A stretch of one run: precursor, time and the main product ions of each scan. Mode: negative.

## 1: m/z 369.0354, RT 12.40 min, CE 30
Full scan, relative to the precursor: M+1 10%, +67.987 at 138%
Main peaks [above 20% of base peak]: 205.0076 216.9904 225.0131 244.9842 264.9917 284.9979 288.9914 328.9871 348.9913
Other peaks [below 20%]: 58.9961 164.8571 177.0127 178.9927 198.9984 239.1676 248.9960 252.9900 268.9811 282.9779 308.9944

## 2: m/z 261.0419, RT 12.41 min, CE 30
Main peaks [above 20% of base peak]: 129.0197 130.0166 131.0122 218.0311
Other peaks [below 20%]: 217.0330 243.0309 244.0260 261.0396

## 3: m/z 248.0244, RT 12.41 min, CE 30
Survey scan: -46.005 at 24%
Main peaks [above 20% of base peak]: 131.0121 174.0242 175.0193 202.0198 203.0142 217.0327 218.0310 219.0267 226.9959 228.9905
Other peaks [below 20%]: 73.0283 102.9997 112.9837 130.0153 173.0270 176.9971 182.9879 201.0213 206.9874 209.0018 220.0295 221.0266

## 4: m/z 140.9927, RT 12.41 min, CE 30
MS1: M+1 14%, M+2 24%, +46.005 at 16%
Main peaks [above 20% of base peak]: 85.0482 122.3086

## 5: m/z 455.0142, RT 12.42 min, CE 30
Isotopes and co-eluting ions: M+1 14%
Main peaks [above 20% of base peak]: 69.8780 290.9857 310.9920 330.9998
Other peaks [below 20%]: 286.3489 300.7798 308.3719

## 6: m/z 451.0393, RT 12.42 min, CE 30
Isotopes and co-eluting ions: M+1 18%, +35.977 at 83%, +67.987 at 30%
Main peaks [above 20% of base peak]: 246.9994 267.0057 287.0127 306.9796 326.9870
Other peaks [below 20%]: 67.9687 71.9773 117.9571 173.8459 179.0132 240.9918 278.9886 310.9978 334.1929 346.9902 393.6852

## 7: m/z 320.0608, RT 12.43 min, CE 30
Main peaks [above 20% of base peak]: 131.0123 174.0239 175.0193 188.0394 189.0363 214.9942 216.9904 232.9824 236.9968 238.9958 240.9882 252.9900 254.9865 258.9995 260.9997 276.0550 278.9828 281.0061 288.0338 298.9917 302.0493 303.0487

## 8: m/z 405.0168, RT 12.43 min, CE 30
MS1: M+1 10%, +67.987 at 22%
Main peaks [above 20% of base peak]: 240.9880 260.9955 281.0009 301.0091
Other peaks [below 20%]: 143.1810 220.9830 234.1368 254.9865 266.9880 282.0052 284.9751 304.9845 324.9884 344.9758 364.9866 384.9931 400.1731

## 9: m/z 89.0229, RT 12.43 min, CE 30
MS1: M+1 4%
Main peaks [above 20% of base peak]: 70.0015 89.0232
Other peaks [below 20%]: 59.0125 71.0123

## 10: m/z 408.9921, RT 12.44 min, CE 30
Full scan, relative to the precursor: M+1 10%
Main peaks [above 20% of base peak]: 304.9837
Other peaks [below 20%]: 69.9754 71.9975 78.9581 167.1617 265.0087 297.8329 305.9872 308.9789 324.9884 328.9871 334.3436 348.9975 363.1551 388.9862

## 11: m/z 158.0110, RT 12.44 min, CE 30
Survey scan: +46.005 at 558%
Main peaks [above 20% of base peak]: 130.0165 131.0121
Other peaks [below 20%]: 92.9938 97.0644 102.9869 113.0589 114.9873 129.0198 158.0107

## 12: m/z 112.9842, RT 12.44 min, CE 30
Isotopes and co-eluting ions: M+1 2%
Main peaks [above 20% of base peak]: 68.9944
Other peaks [below 20%]: 71.1350 112.9848

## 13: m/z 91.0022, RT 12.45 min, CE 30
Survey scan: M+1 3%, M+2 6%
Main peaks [above 20% of base peak]: 53.5878 56.1933 71.7831 87.2682

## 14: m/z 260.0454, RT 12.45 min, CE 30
Main peaks [above 20% of base peak]: 129.0198 130.0166 131.0123 217.0358
Other peaks [below 20%]: 216.0385 218.0310 242.0348 243.0304 260.0460

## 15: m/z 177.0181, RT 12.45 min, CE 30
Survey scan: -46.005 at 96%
Main peaks [above 20% of base peak]: 78.9581 92.9946 113.0007 131.0137 132.0117 177.0172
Other peaks [below 20%]: 50.9101 62.9874 141.8673 147.9630 159.0616

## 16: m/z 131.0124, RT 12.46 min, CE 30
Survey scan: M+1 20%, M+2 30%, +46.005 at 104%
Main peaks [above 20% of base peak]: 60.4066 61.5648 72.9603 81.9408 97.9383

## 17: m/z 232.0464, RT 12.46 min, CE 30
Main peaks [above 20% of base peak]: 232.0474
Other peaks [below 20%]: 70.9935 86.0085 87.0054 99.9243 101.0209 102.0035 103.0007 115.9193 116.9262 146.0811 157.0152 160.8732 166.9917 173.0011 187.0431 187.8708 190.9915 192.9899 204.9881 210.9989 213.0136

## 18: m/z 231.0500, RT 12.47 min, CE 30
Main peaks [above 20% of base peak]: 231.0515
Other peaks [below 20%]: 68.9943 86.0085 87.0052 99.9243 100.0248 101.0209 115.9193 116.9945 130.9910 170.9857 182.9855 190.9917 202.9929 210.9993

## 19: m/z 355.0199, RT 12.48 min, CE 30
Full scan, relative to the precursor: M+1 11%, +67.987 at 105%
Main peaks [above 20% of base peak]: 204.9878 210.9989 231.0045 251.0131 266.9858 270.9782 274.9924 294.9820 314.9848
Other peaks [below 20%]: 92.9938 112.9848 158.1145 190.9940 194.9397 220.9830 228.9868 234.9819 246.9994 248.9960 254.9865 334.9940

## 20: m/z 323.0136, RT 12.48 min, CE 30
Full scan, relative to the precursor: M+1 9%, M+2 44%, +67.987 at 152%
Main peaks [above 20% of base peak]: 192.9899 198.9981 216.9905 219.0048 242.9877 254.9853 262.9948 282.9798 302.9887
Other peaks [below 20%]: 92.9947 154.9915 174.9973 178.9904 190.9264 222.9813 236.9968 239.0098 274.9924

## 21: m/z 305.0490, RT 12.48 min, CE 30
Main peaks [above 20% of base peak]: 173.0271 174.0242 175.0191 244.9827 264.9910 287.0393 288.0335
Other peaks [below 20%]: 130.0153 131.0122 178.9927 216.9901 220.9830 224.9971 236.9934 243.0320 244.0257 261.0436 262.0387 284.9970 286.0411

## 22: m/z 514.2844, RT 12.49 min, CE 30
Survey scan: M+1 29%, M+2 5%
Main peaks [above 20% of base peak]: 514.2894
Other peaks [below 20%]: 74.0288 302.9887 330.9827 350.9848

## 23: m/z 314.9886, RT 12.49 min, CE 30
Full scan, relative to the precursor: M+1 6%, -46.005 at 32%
Main peaks [above 20% of base peak]: 68.9943 112.9837
Other peaks [below 20%]: 130.9910 210.9993 226.9918 228.9901 231.0049 234.9819 254.9865 266.9879 274.9967 294.9772 314.9844

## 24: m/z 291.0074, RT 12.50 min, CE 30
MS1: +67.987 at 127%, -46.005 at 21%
Main peaks [above 20% of base peak]: 130.0166 131.0122 144.0314 145.0281 186.9966 204.9883 207.0042 230.9883 245.0230 250.9943 270.9750
Other peaks [below 20%]: 98.1003 129.0198 154.9915 202.9929 210.9993 213.0078 217.0359 218.0310 244.0293 247.0583 262.0386

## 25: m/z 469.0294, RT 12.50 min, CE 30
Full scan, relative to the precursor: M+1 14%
Main peaks [above 20% of base peak]: 264.9883 278.9886 284.9985 305.0041 325.0090 344.9758
Other peaks [below 20%]: 72.9662 112.9837 142.9910 147.1098 273.8584 298.9917 316.9871 328.9871 346.8369

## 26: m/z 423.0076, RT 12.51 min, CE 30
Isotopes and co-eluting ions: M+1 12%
Main peaks [above 20% of base peak]: 69.9177 278.9882 298.9918 318.9996
Other peaks [below 20%]: 248.9960 266.9880 342.9850

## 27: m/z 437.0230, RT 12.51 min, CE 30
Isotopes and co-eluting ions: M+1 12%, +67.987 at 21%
Main peaks [above 20% of base peak]: 272.9960 293.0023 311.9729 313.0103
Other peaks [below 20%]: 72.9644 252.9900 266.9838 332.9735 376.9948

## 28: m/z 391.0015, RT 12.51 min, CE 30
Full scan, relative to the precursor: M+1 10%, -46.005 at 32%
Main peaks [above 20% of base peak]: 266.9874 286.9928
Other peaks [below 20%]: 244.9867 267.9922 290.9867 307.0000 310.9978 330.9770 350.9848

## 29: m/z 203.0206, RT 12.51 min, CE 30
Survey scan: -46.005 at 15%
Main peaks [above 20% of base peak]: 130.0167 157.0152 158.0108
Other peaks [below 20%]: 129.0199

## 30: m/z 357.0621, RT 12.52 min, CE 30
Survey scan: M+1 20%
Main peaks [above 20% of base peak]: 121.0281
Other peaks [below 20%]: 181.0639 225.0550 313.0734 316.9769

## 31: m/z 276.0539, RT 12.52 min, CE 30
Main peaks [above 20% of base peak]: 130.0166 131.0122 144.0314 145.0284 232.0474
Other peaks [below 20%]: 129.0204 192.9904 231.0481 233.0433 254.9857 258.0409 259.0391 276.0559

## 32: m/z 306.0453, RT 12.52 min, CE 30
Main peaks [above 20% of base peak]: 131.0121 174.0241 175.0191 262.1434 266.9868 287.0389 288.0335 289.0324
Other peaks [below 20%]: 130.0166 173.0262 216.9910 218.0310 219.0269 244.0282 244.9823 246.9994 261.0437 262.0385 263.0346 263.1485 264.9904

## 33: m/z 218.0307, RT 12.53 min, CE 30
Main peaks [above 20% of base peak]: 218.0310
Other peaks [below 20%]: 86.0084 87.0051 131.0123 144.0314 145.0284 170.9857 172.0272 173.0245 178.9904 200.0196 201.0159

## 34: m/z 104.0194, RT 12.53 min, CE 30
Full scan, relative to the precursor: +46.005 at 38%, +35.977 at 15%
Main peaks [above 20% of base peak]: 53.7605 67.6040 72.1473

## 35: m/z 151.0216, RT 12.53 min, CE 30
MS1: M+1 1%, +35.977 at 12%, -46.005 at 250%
Main peaks [above 20% of base peak]: 104.0196 105.0159 131.0123
Other peaks [below 20%]: 79.9638 90.1054 130.0167

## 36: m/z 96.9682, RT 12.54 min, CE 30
Main peaks [above 20% of base peak]: 78.9574
Other peaks [below 20%]: 79.9556

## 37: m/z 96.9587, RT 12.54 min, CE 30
Main peaks [above 20% of base peak]: 78.9574 96.9584
Other peaks [below 20%]: 79.9556

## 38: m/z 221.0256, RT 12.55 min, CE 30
Main peaks [above 20% of base peak]: 89.0037 154.9915 174.0241 175.0191
Other peaks [below 20%]: 59.0125 113.0008 131.0122 145.0285 176.0184 181.0084 185.8742 191.0141 192.9899 200.9970 203.0149

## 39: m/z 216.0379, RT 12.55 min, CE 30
Main peaks [above 20% of base peak]: 216.0385
Other peaks [below 20%]: 70.0801 78.0274 85.0125 86.0085 87.0052 97.8813 143.0348 153.1270 166.9917 171.0303 176.9971 194.9862 197.0032 197.1186 198.0274 199.0223

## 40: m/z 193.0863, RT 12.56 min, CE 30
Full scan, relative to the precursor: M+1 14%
Main peaks [above 20% of base peak]: 193.0866
Other peaks [below 20%]: 58.0681 72.9662 90.9321 128.9962 130.0157 131.0124 152.9959 173.0011 174.0221 175.0193 176.0184

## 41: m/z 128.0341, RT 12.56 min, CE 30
Main peaks [above 20% of base peak]: 58.2073 70.6397 76.4456 103.5632 111.3689 128.0344

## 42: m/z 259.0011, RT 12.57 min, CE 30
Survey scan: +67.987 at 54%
Main peaks [above 20% of base peak]: 129.0197 130.0165 216.0382
Other peaks [below 20%]: 128.0235 131.0123 154.9911 174.9972 192.9900 198.9984 217.0359 219.0053 230.9848 238.9925 241.0379 242.0338

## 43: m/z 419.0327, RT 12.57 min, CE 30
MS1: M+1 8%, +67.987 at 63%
Main peaks [above 20% of base peak]: 228.9901 248.9960 255.0058 266.9880 275.0148 294.9820 314.9894
Other peaks [below 20%]: 94.9938 188.1006 198.9984 234.9989 276.0158 278.9886 298.9966 319.0041 338.9896

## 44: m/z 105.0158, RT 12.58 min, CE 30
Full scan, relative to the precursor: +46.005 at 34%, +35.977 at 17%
Main peaks [above 20% of base peak]: 54.6018 67.6910 70.8214 71.5695 84.1251

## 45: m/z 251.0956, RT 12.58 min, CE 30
Main peaks [above 20% of base peak]: 120.9587 189.1275 221.1172 251.0961
Other peaks [below 20%]: 59.0125 109.0287 179.1063 190.1308 207.1031

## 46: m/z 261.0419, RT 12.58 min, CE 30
Main peaks [above 20% of base peak]: 129.0198 130.0166 131.0123 218.0309
Other peaks [below 20%]: 217.0357 243.0305 244.0293 261.0430

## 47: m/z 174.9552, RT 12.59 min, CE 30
Main peaks [above 20% of base peak]: 146.9609
Other peaks [below 20%]: 118.9647 154.9912 160.9761 174.9555

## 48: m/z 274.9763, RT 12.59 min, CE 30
Main peaks [above 20% of base peak]: 129.0202 130.0157 131.0127 144.0319 158.9861 232.0450 254.9860 274.9751
Other peaks [below 20%]: 92.9940 143.0354 145.0287 174.9820 208.9829 231.0490 243.0308 257.0457 258.0415

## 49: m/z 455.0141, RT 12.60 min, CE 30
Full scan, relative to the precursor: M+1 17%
Main peaks [above 20% of base peak]: 69.8789 290.9869 310.9919 330.9992
Other peaks [below 20%]: 63.0714 93.0968 101.9470 151.9335 208.9732 291.9922 332.9735 341.2743 374.9893 446.7866

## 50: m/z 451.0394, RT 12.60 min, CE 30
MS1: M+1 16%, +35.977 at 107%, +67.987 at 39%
Main peaks [above 20% of base peak]: 246.9994 260.9957 267.0059 278.9842 287.0132 306.9796 326.9865 346.9963
Other peaks [below 20%]: 87.9292 91.9045 136.8743 192.9899 298.9917 302.8487

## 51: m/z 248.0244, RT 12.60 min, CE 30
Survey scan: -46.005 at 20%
Main peaks [above 20% of base peak]: 131.0127 174.0245 175.0195 202.0197 203.0152 217.0331 218.0312 219.0262 226.9925 228.9899
Other peaks [below 20%]: 103.0007 112.9848 117.0149 130.0155 173.0270 176.9971 178.9904 182.9855 201.0213 206.9874 209.0018 220.0295

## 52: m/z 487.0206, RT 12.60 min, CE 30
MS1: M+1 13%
Main peaks [above 20% of base peak]: 302.9877 322.9908 342.9970
Other peaks [below 20%]: 142.0630 146.1414 315.0107 328.1905 363.0107

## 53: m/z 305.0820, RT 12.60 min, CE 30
Main peaks [above 20% of base peak]: 173.0271 174.0223 175.0194 244.9828 287.0394 288.0337 305.0805
Other peaks [below 20%]: 108.0196 130.0152 131.0123 178.9927 216.9874 220.9830 243.0308 244.0293 261.0399 262.0387 262.1432 264.9877 277.0889 284.9995 286.0408

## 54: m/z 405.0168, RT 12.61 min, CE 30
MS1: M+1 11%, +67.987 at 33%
Main peaks [above 20% of base peak]: 240.9882 254.9855 260.9950 281.0019
Other peaks [below 20%]: 52.9755 64.0796 157.8678 193.2164 264.9923 296.9962 301.0075 304.9845 306.3276 324.9884 344.9940 364.9799

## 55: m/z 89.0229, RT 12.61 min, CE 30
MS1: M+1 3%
Main peaks [above 20% of base peak]: 69.9050 89.0233
Other peaks [below 20%]: 58.1450 71.0123 85.6645

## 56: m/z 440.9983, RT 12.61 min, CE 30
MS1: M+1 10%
Main peaks [above 20% of base peak]: 266.9880 316.9811
Other peaks [below 20%]: 71.9790 99.0238 120.9536 173.8829 252.9900 257.0027 299.3697 336.9918

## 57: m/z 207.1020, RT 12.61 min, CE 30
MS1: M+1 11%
Main peaks [above 20% of base peak]: 207.1033
Other peaks [below 20%]: 56.0215 81.0324 92.9938 109.0277 110.0322 111.9834 122.0358 130.0153 131.0121 142.9926 145.0285 150.0313 159.0065 160.0116 161.0112 166.9917 179.1062 186.9972 189.0906

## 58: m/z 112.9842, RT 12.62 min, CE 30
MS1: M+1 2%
Main peaks [above 20% of base peak]: 68.9942
Other peaks [below 20%]: 71.1356 112.9848

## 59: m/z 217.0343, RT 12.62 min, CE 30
Main peaks [above 20% of base peak]: 217.0329
Other peaks [below 20%]: 85.0125 86.0085 87.0051 130.0166 131.0137 143.0348 144.0314 152.9959 171.0303 172.0272 176.9971 197.0032 199.0223 200.0183

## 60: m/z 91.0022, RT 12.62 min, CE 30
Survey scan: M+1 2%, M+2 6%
Main peaks [above 20% of base peak]: 56.0231 62.0135 68.0150 71.9975

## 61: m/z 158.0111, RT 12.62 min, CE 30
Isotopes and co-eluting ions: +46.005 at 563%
Main peaks [above 20% of base peak]: 130.0165 131.0122 158.0106
Other peaks [below 20%]: 92.9947 102.9878 113.0589 114.9872 129.0198

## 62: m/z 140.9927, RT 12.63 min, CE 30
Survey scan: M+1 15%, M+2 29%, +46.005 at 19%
Main peaks [above 20% of base peak]: 50.4512 80.5091 94.7939 112.6053

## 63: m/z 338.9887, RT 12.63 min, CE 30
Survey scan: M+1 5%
Main peaks [above 20% of base peak]: 216.9874 236.9970 254.9865 300.9908
Other peaks [below 20%]: 65.9484 143.8905 147.0928 189.2312 192.9899 202.8421 204.9909 240.9918 252.9900 257.0027 260.9957 280.9793 301.9957 320.9749

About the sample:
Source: Homo sapiens
Acquired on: Agilent 6545 QTOF
Strain: MDA-MB-231
Genotype: control (empty vector)
Extract: 80% methanol
Material: breast cancer cells
This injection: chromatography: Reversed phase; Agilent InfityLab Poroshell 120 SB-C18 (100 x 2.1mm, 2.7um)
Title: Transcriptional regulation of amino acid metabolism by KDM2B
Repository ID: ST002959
